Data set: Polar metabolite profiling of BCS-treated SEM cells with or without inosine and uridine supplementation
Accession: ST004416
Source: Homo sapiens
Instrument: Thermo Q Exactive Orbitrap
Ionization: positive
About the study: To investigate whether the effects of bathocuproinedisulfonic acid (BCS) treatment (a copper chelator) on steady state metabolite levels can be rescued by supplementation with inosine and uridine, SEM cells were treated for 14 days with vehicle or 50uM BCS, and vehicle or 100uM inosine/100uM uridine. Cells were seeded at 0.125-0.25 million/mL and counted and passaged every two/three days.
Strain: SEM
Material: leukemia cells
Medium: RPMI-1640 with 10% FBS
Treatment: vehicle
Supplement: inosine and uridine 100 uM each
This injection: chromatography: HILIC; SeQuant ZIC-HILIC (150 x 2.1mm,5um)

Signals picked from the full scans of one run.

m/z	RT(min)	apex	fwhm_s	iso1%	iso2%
285.206	1.53	5.3e4	65	-	-
156.081	1.53	4.8e4	19	-	-
98.071	1.55	1.6e5	18	-	-
171.102	1.55	4.9e4	14	-	-
280.100	1.57	1.0e5	98	-	-
368.263	1.57	7.9e4	90	-	-
126.066	1.57	5.9e4	6	-	-
297.242	1.57	5.6e4	67	-	-
164.067	1.57	5.4e4	14	-	-
198.113	1.57	5.1e4	10	-	-
395.995	1.57	4.6e4	16	-	-
274.164	1.57	4.5e4	10	-	-
85.076	1.59	6.7e5	7	-	-
103.087	1.59	1.8e5	10	-	-
101.071	1.59	1.8e5	13	-	-
140.082	1.59	1.0e5	48	-	-
122.071	1.59	7.9e4	19	-	-
99.055	1.59	6.5e4	82	-	-
192.138	1.59	6.1e4	46	-	-
113.071	1.59	5.0e4	11	-	-
88.112	1.61	7.0e4	76	-	-
844.435	1.61	5.7e4	30	-	-
195.138	1.61	5.6e4	28	-	-
160.097	1.61	5.4e4	52	-	-
256.175	1.63	1.2e5	69	-	-
240.152	1.63	6.7e4	55	-	-
150.112	1.63	6.1e4	66	-	-
81.070	1.63	5.7e4	25	-	-
223.096	1.63	5.5e4	75	-	-
319.284	1.63	5.4e4	44	-	-
243.206	1.63	5.0e4	35	-	-
354.227	1.63	4.8e4	14	-	-
384.295	1.65	1.0e5	78	-	-
135.102	1.65	1.0e5	76	-	-
577.413	1.65	9.1e4	84	-	-
290.240	1.65	7.6e4	91	-	-
165.091	1.65	7.5e4	72	-	-
165.018	1.65	7.5e4	73	-	-
244.154	1.65	6.6e4	94	-	-
130.086	1.65	6.1e4	77	-	-
117.102	1.65	5.9e4	59	-	-
556.441	1.65	5.2e4	58	-	-
270.115	1.65	4.9e4	20	-	-
312.126	1.67	7.9e4	96	-	-
295.153	1.67	5.2e4	61	-	-
398.178	1.67	4.9e4	12	-	-
343.187	1.69	6.3e4	49	-	-
354.151	1.69	5.2e4	7	-	-
385.273	1.79	3.6e5	8	-	-
884.544	1.81	2.6e5	8	-	-
833.064	1.83	6.9e5	15	-	-
875.109	1.83	5.0e5	8	-	-
614.422	1.83	3.5e5	5	-	-
902.392	1.83	2.7e5	5	-	-
838.554	1.85	8.5e5	30	-	-
545.026	1.85	8.1e5	24	-	-
811.050	1.85	7.1e5	14	-	-
855.075	1.85	5.8e5	13	-	-
896.621	1.85	5.5e5	8	-	-
619.754	1.85	4.0e5	7	-	-
649.438	1.85	3.0e5	5	-	-
882.603	1.87	8.2e5	24	62	-
876.587	1.87	7.5e5	20	-	-
902.570	1.87	7.4e5	20	-	-
802.550	1.87	7.3e5	8	-	-
920.612	1.87	7.1e5	13	-	-
869.091	1.87	6.4e5	10	-	-
846.574	1.87	6.2e5	8	91	-
898.601	1.87	5.9e5	10	84	-
633.077	1.87	5.9e5	9	-	-
676.302	1.87	5.8e5	12	-	-
905.121	1.87	5.6e5	6	-	-
658.291	1.87	5.5e5	7	-	-
806.039	1.87	5.5e5	8	-	-
703.471	1.87	5.2e5	10	-	-
717.484	1.87	5.1e5	7	-	-
848.554	1.87	5.0e5	8	-	-
612.401	1.87	4.9e5	5	-	-
858.600	1.87	4.8e5	6	-	-
634.764	1.87	4.6e5	7	-	-
861.093	1.87	3.8e5	7	-	-
865.556	1.89	8.8e5	18	55	-
647.084	1.89	8.2e5	14	126	-
815.514	1.89	7.3e5	13	-	-
856.583	1.89	7.0e5	26	-	-
789.036	1.89	6.3e5	21	-	-
767.023	1.89	6.3e5	9	-	-
767.575	1.89	6.2e5	25	-	-
747.498	1.89	6.1e5	18	89	-
825.065	1.89	5.9e5	9	-	-
814.037	1.89	5.8e5	13	-	-
744.508	1.89	5.4e5	9	98	-
797.586	1.89	4.9e5	5	-	-
625.518	1.89	4.6e5	13	-	-
890.605	1.89	4.3e5	8	118	-
871.577	1.89	3.7e5	8	-	-
86.951	1.89	3.6e5	6	-	-
831.035	1.91	9.1e5	17	104	-
794.565	1.91	8.6e5	25	-	-
761.515	1.91	7.2e5	23	58	-
769.509	1.91	7.1e5	23	93	-
840.570	1.91	7.0e5	24	-	-
583.051	1.91	7.0e5	20	89	-
798.597	1.91	6.9e5	47	-	-
725.482	1.91	6.7e5	11	-	-
791.521	1.91	6.7e5	10	61	-
754.535	1.91	5.4e5	18	-	-
823.511	1.91	5.4e5	17	-	-
424.290	1.91	5.3e5	5	-	-
89.842	1.91	5.2e5	16	-	-
645.930	1.91	5.2e5	21	99	-
783.524	1.91	5.2e5	8	-	-
776.549	1.91	4.7e5	10	-	-
569.695	1.91	4.5e5	7	-	-
885.547	1.91	4.3e5	14	-	-
617.397	1.91	4.0e5	5	-	-
839.079	1.91	3.7e5	12	-	-
918.084	1.93	8.6e5	18	-	-
342.190	1.93	8.4e5	25	-	-
625.394	1.93	8.4e5	23	-	-
730.458	1.93	7.1e5	23	-	-
553.701	1.93	7.0e5	10	83	-
849.562	1.93	6.7e5	9	-	-
698.956	1.93	6.5e5	23	-	-
868.589	1.93	6.4e5	14	-	-
827.549	1.93	6.2e5	10	64	-
629.549	1.93	6.0e5	20	-	-
793.591	1.93	5.8e5	51	-	-
862.534	1.93	5.7e5	7	-	-
717.560	1.93	5.5e5	21	-	-
555.354	1.93	5.5e5	6	-	-
601.402	1.93	5.5e5	10	-	-
661.925	1.93	5.0e5	9	-	-
888.074	1.93	4.9e5	11	-	-
627.412	1.93	4.8e5	14	-	-
612.736	1.93	4.8e5	10	-	-
520.339	1.93	4.4e5	9	-	-
600.396	1.93	4.2e5	11	-	-
796.582	1.95	9.2e5	25	-	-
814.556	1.95	8.3e5	24	-	-
597.726	1.95	7.5e5	25	113	-
816.567	1.95	7.1e5	15	-	-
824.565	1.95	6.4e5	12	-	-
589.386	1.95	6.0e5	9	-	-
603.534	1.95	5.9e5	15	-	-
845.522	1.95	4.9e5	6	-	-
872.992	1.95	4.7e5	21	-	-
548.371	1.95	4.3e5	11	-	-
745.592	1.97	9.4e5	28	-	-
530.288	1.97	9.1e5	22	-	-
801.497	1.97	8.4e5	24	83	-
800.523	1.97	8.3e5	15	-	-
605.549	1.97	8.1e5	22	-	-
639.410	1.97	7.9e5	18	-	-
720.969	1.97	7.9e5	21	-	-
84.284	1.97	7.4e5	25	-	-
647.909	1.97	7.3e5	22	-	-
774.483	1.97	7.1e5	23	-	-
816.017	1.97	7.1e5	9	-	-
812.543	1.97	6.5e5	22	-	-
789.545	1.97	6.4e5	17	-	-
754.568	1.97	6.4e5	25	-	-
690.539	1.97	5.4e5	22	-	-
720.551	1.97	5.3e5	22	-	-
87.511	1.98	9.6e5	26	-	-
661.423	1.98	9.6e5	21	-	-
793.501	1.98	9.1e5	22	81	-
762.526	1.98	8.9e5	26	-	-
822.634	1.98	8.8e5	26	-	-
813.540	1.98	8.8e5	17	-	-
896.572	1.98	7.9e5	11	-	-
700.571	1.98	7.8e5	25	-	-
614.446	1.98	7.7e5	25	-	-
818.510	1.98	7.6e5	15	-	-
877.088	1.98	6.8e5	20	-	-
855.575	1.98	6.7e5	14	-	-
125.000	1.98	6.7e5	17	-	-
90.066	1.98	6.6e5	26	-	-
699.471	1.98	6.2e5	10	-	-
587.889	1.98	6.1e5	13	-	-
736.575	1.98	6.1e5	28	-	-
87.735	1.98	5.8e5	26	-	-
556.870	1.98	5.8e5	17	-	-
740.523	1.98	5.8e5	14	-	-
689.557	1.98	5.7e5	8	-	-
880.585	1.98	5.6e5	13	-	-
839.558	1.98	5.5e5	20	-	-
84.507	1.98	5.0e5	49	-	-
81.505	1.98	4.9e5	14	-	-
550.351	1.98	4.8e5	10	-	-
560.035	1.98	4.4e5	18	-	-
800.613	2.00	9.5e5	26	-	-
658.473	2.00	8.8e5	22	-	-
568.710	2.00	8.3e5	15	-	-
787.008	2.00	8.2e5	25	-	-
645.428	2.00	8.0e5	21	-	-
743.497	2.00	8.0e5	25	-	-
780.587	2.00	6.3e5	42	-	-
678.469	2.00	5.8e5	14	-	-
686.430	2.00	5.8e5	14	-	-
538.520	2.00	5.5e5	37	-	-
797.586	2.00	5.2e5	7	-	-
115.075	2.00	5.0e5	45	-	-
650.438	2.00	4.7e5	19	-	-
771.990	2.02	7.9e5	29	-	-
730.572	2.02	7.0e5	9	-	-
299.161	2.02	6.9e5	23	-	-
778.570	2.02	6.8e5	28	-	-
446.805	2.02	6.1e5	25	-	-
572.356	2.02	5.6e5	7	-	-
678.504	2.02	5.2e5	31	-	-
860.614	2.02	5.2e5	13	-	-
731.604	2.02	5.0e5	17	-	-
438.971	2.02	4.5e5	8	-	-
692.557	2.04	9.2e5	19	-	-
675.541	2.04	8.3e5	24	-	-
343.187	2.04	8.3e5	21	-	-
470.332	2.04	7.1e5	22	-	-
78.174	2.04	6.9e5	23	-	-
840.642	2.04	6.1e5	38	-	-
748.577	2.06	9.7e5	26	-	-
848.511	2.06	9.3e5	18	82	-
400.253	2.06	8.1e5	29	-	-
917.582	2.06	7.5e5	21	-	-
702.563	2.06	7.2e5	23	-	-
719.540	2.06	6.6e5	17	-	-
454.283	2.08	7.7e5	14	-	-
531.324	2.08	7.5e5	21	-	-
502.041	2.08	6.4e5	36	-	-
205.086	2.08	4.7e5	67	-	-
541.333	2.10	9.3e5	14	-	-
956.561	2.10	6.1e5	15	-	-
74.711	2.10	5.5e5	15	-	-
460.203	2.10	5.4e5	53	-	-
543.005	2.12	8.9e5	25	-	-
557.679	2.12	8.8e5	17	-	-
412.746	2.12	7.0e5	18	-	-
828.515	2.12	6.9e5	22	-	-
445.288	2.12	6.8e5	16	-	-
426.306	2.12	6.1e5	25	-	-
332.149	2.12	6.0e5	16	-	-
435.316	2.12	5.5e5	21	-	-
578.382	2.12	5.5e5	9	-	-
72.265	2.12	5.2e5	16	-	-
254.211	2.12	4.8e5	16	-	-
77.157	2.12	4.7e5	14	-	-
384.295	2.14	9.5e5	22	-	-
587.387	2.14	8.8e5	23	-	-
423.274	2.14	8.5e5	23	-	-
739.951	2.14	7.6e5	22	-	-
370.279	2.14	6.8e5	20	-	-
448.987	2.14	5.2e5	13	-	-
801.618	2.14	5.1e5	29	-	-
474.792	2.14	4.2e5	11	-	-
390.732	2.16	8.9e5	21	-	-
302.243	2.16	6.9e5	18	-	-
422.262	2.16	6.7e5	7	-	-
315.122	2.16	6.6e5	25	-	-
761.963	2.16	5.8e5	16	-	-
72.041	2.16	5.6e5	15	-	-
76.933	2.16	5.2e5	15	-	-
367.268	2.16	3.8e5	18	-	-
295.211	2.18	8.6e5	21	-	-
335.222	2.18	7.9e5	21	-	-
333.206	2.18	6.9e5	10	-	-
585.860	2.18	5.9e5	13	-	-
239.128	2.18	5.0e5	21	-	-
717.938	2.20	8.3e5	25	-	-
276.195	2.20	6.3e5	48	-	-
166.159	2.20	5.7e5	13	-	-
452.277	2.20	5.5e5	9	-	-
781.555	2.20	4.6e5	36	-	-
474.291	2.21	9.3e5	18	-	-
229.199	2.21	7.8e5	49	-	-
125.000	2.21	4.7e5	33	-	-
181.159	2.21	4.3e5	11	-	-
496.805	2.23	9.0e5	15	-	-
326.253	2.23	4.2e5	8	-	-
240.232	2.25	4.8e5	13	-	-
243.099	2.27	7.7e5	7	-	-
170.154	2.27	6.4e5	7	-	-
411.222	2.27	5.8e5	17	-	-
219.057	2.27	5.7e5	9	-	-
211.096	2.27	5.4e5	35	-	-
228.159	2.27	4.2e5	38	-	-
225.148	2.27	4.1e5	6	-	-
258.170	2.29	9.6e5	10	-	-
315.264	2.29	7.4e5	8	-	-
225.196	2.29	6.2e5	20	-	-
255.185	2.29	5.7e5	39	-	-
201.160	2.29	5.6e5	16	-	-
402.233	2.29	5.0e5	10	-	-
422.262	2.29	4.1e5	5	-	-
192.138	2.29	3.9e5	15	-	-
572.355	2.29	3.6e5	10	-	-
246.170	2.29	3.4e5	16	-	-
690.538	2.29	3.2e5	9	-	-
206.075	2.29	3.2e5	10	-	-
195.138	2.29	3.0e5	5	-	-
357.087	2.29	2.9e5	7	-	-
260.185	2.31	7.4e5	22	-	-
237.169	2.31	7.3e5	15	-	-
384.222	2.31	6.9e5	15	-	-
367.196	2.31	5.9e5	13	-	-
358.207	2.31	5.8e5	15	-	-
327.201	2.31	4.7e5	14	-	-
193.143	2.33	8.2e5	15	-	-
605.549	2.33	3.7e5	13	-	-
667.943	2.33	3.4e5	15	-	-
754.535	2.35	3.7e5	11	-	-
184.170	2.37	6.6e5	41	-	-
852.546	2.39	4.8e5	14	-	-
762.524	2.39	4.5e5	16	-	-
882.603	2.39	3.8e5	13	-	-
661.423	2.39	3.6e5	13	-	-
843.545	2.39	3.4e5	16	127	-
840.570	2.39	3.2e5	10	-	-
629.548	2.39	2.8e5	8	-	-
184.133	2.41	9.4e5	15	-	-
135.101	2.41	4.4e5	15	-	-
202.144	2.41	4.0e5	9	-	-
632.743	2.41	3.4e5	16	-	-
426.306	2.41	3.4e5	16	-	-
224.164	2.41	3.2e5	25	-	-
163.133	2.42	5.4e5	36	-	-
156.138	2.42	4.1e5	18	-	-
838.556	2.42	4.1e5	14	-	-
720.551	2.42	3.2e5	48	-	-
408.002	2.44	5.1e5	22	-	-
776.552	2.44	3.3e5	15	-	-
81.505	2.44	2.5e5	11	-	-
314.180	2.46	5.8e5	20	-	-
609.398	2.46	5.7e5	11	-	-
194.081	2.46	4.4e5	21	-	-
169.086	2.46	4.1e5	29	-	-
742.983	2.46	3.3e5	11	-	-
196.097	2.46	3.1e5	10	-	-
358.367	2.48	7.5e5	52	-	-
426.013	2.48	4.4e5	13	-	-
530.016	2.48	3.6e5	8	-	-
734.486	2.48	3.1e5	18	-	-
89.842	2.48	2.7e5	10	-	-
698.467	2.50	7.1e5	9	-	-
151.087	2.50	6.0e5	17	-	-
192.159	2.50	5.4e5	21	-	-
209.153	2.50	4.2e5	25	-	-
330.336	2.50	4.0e5	45	-	-
801.618	2.50	3.8e5	11	-	-
860.617	2.50	3.7e5	8	-	-
731.604	2.50	3.6e5	16	-	-
730.572	2.50	3.6e5	14	-	-
354.336	2.50	3.3e5	44	-	-
717.560	2.50	3.2e5	16	-	-
705.526	2.50	3.1e5	18	-	-
896.072	2.52	4.3e5	15	-	-
366.075	2.52	4.0e5	17	-	-
299.161	2.52	3.6e5	13	-	-
403.305	2.52	3.2e5	85	-	-
721.591	2.52	3.2e5	11	-	-
442.005	2.52	3.1e5	9	-	-
797.586	2.52	3.0e5	18	-	-
793.556	2.52	3.0e5	9	-	-
872.993	2.54	6.0e5	16	-	-
866.036	2.54	5.8e5	13	-	-
453.041	2.54	5.3e5	17	-	-
767.575	2.54	3.8e5	23	-	-
212.149	2.54	3.6e5	7	-	-
702.563	2.54	3.6e5	14	-	-
478.964	2.54	3.3e5	16	-	-
119.085	2.54	3.0e5	39	-	-
91.054	2.56	3.0e5	45	-	-
152.107	2.56	2.7e5	21	-	-
123.080	2.58	3.5e5	38	-	-
457.303	2.58	3.4e5	17	-	-
690.539	2.58	2.6e5	8	-	-
190.097	2.60	4.1e5	13	-	-
487.801	2.60	4.0e5	14	-	-
125.096	2.60	4.0e5	17	-	-
629.886	2.60	3.7e5	9	-	-
417.020	2.62	8.2e5	17	-	-
124.112	2.62	5.9e5	18	-	-
528.329	2.62	5.4e5	15	-	-
270.154	2.62	4.5e5	21	-	-
541.333	2.62	3.8e5	9	-	-
607.874	2.62	3.8e5	10	-	-
333.206	2.62	3.7e5	13	-	-
254.211	2.62	3.6e5	8	-	-
239.128	2.62	3.6e5	14	-	-
367.268	2.62	3.5e5	7	-	-
118.065	2.62	3.4e5	28	-	-
612.555	2.62	3.3e5	7	-	-
253.128	2.64	5.5e5	24	-	-
370.279	2.64	3.3e5	14	-	-
192.138	2.64	3.0e5	16	-	-
557.680	2.64	2.9e5	10	-	-
609.387	2.65	6.5e5	12	-	-
153.091	2.65	4.5e5	21	-	-
135.080	2.65	4.0e5	29	-	-
282.279	2.65	3.5e5	18	-	-
104.070	2.65	3.0e5	26	-	-
